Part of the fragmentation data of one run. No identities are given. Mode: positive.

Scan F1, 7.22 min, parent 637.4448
strong, 30-100%:
317.2096
medium, 10-30%:
318.2126 343.2253
weak, 0-10%:
325.2143 341.2089 344.2287

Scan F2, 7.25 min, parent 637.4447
strong, 30-100%:
317.2096
medium, 10-30%:
318.2130 341.2096 343.2248
weak, 0-10%:
319.2152 342.2136 344.2278

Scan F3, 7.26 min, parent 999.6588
strong, 30-100%:
359.1906 377.2014
medium, 10-30%:
339.1917 341.1800 351.1864 360.1939 369.1971 375.1835 378.2051 383.1905 659.3975 661.4132 677.4094 679.4233 680.4280
weak, 0-10%:
357.1752 365.2014 635.4023 653.4119 675.3901 676.3964 678.4128

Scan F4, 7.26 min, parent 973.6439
strong, 30-100%:
351.1855 369.1962 635.3992 653.4096
medium, 10-30%:
333.1732 339.1910 352.1885 359.1917 370.1994 377.2019 627.3932 636.4025 651.3936 654.4155
weak, 0-10%:
341.1796 360.1938 365.2043 371.2020 375.1878 628.3940 652.3964 655.4123

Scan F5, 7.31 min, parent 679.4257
strong, 30-100%:
341.1796 359.1901 361.2046
medium, 10-30%:
342.1833 343.1916 360.1940 377.2011 379.2158
weak, 0-10%:
317.2087 320.2581 344.2058 351.1871 357.1597 357.2080 362.2080 365.1815 367.2227 369.1936 378.2026 380.2250 383.1919 677.3629

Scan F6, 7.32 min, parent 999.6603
strong, 30-100%:
341.1797 359.1904 377.2011
medium, 10-30%:
342.1823 360.1933 361.2050 369.1949 379.2162 679.4259
weak, 0-10%:
343.1935 351.1849 362.2107 365.1839 378.2045 380.2207 383.1921 661.4142 662.4129 663.4282 677.4058 680.4279 681.4379

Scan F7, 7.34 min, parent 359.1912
strong, 30-100%:
341.1794 343.1925 359.1895
medium, 10-30%:
105.0011 146.9959 209.0493 227.0600 342.1815 344.1986
weak, 0-10%:
91.0556 110.9752 129.0691 129.9926 132.9981 133.0335 147.1166 166.0289 178.0387 191.0392 201.0447 261.0834 333.1678

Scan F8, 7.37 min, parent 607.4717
strong, 30-100%:
145.1016 607.4709
medium, 10-30%:
95.0855 105.0703 119.0856 131.0863 133.1018 135.1165 143.0876 149.1323 161.1337 163.1478 175.1495 187.1491 189.1653 213.1650 215.1806 303.2318 305.2488 369.2803 439.3624 591.4803

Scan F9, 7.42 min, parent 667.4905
strong, 30-100%:
345.2404
medium, 10-30%:
327.2290 343.2240 346.2437
weak, 0-10%:
178.1252 317.2075 318.2139 319.2213 325.2106 335.1895 344.2303 347.2509 361.2079 369.2391

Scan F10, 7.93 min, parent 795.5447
strong, 30-100%:
795.5445
weak, 0-10%:
437.2094

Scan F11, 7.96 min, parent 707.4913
strong, 30-100%:
707.4916
weak, 0-10%:
133.0855 204.0586 355.2176

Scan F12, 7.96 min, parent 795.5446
strong, 30-100%:
795.5434
weak, 0-10%:
793.5170

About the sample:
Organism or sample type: Homo sapiens
Acquired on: maXis
Clinical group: healthy
Material: blood plasma
Rerun: yes
Extract: ethanol-water (9:1)
Method: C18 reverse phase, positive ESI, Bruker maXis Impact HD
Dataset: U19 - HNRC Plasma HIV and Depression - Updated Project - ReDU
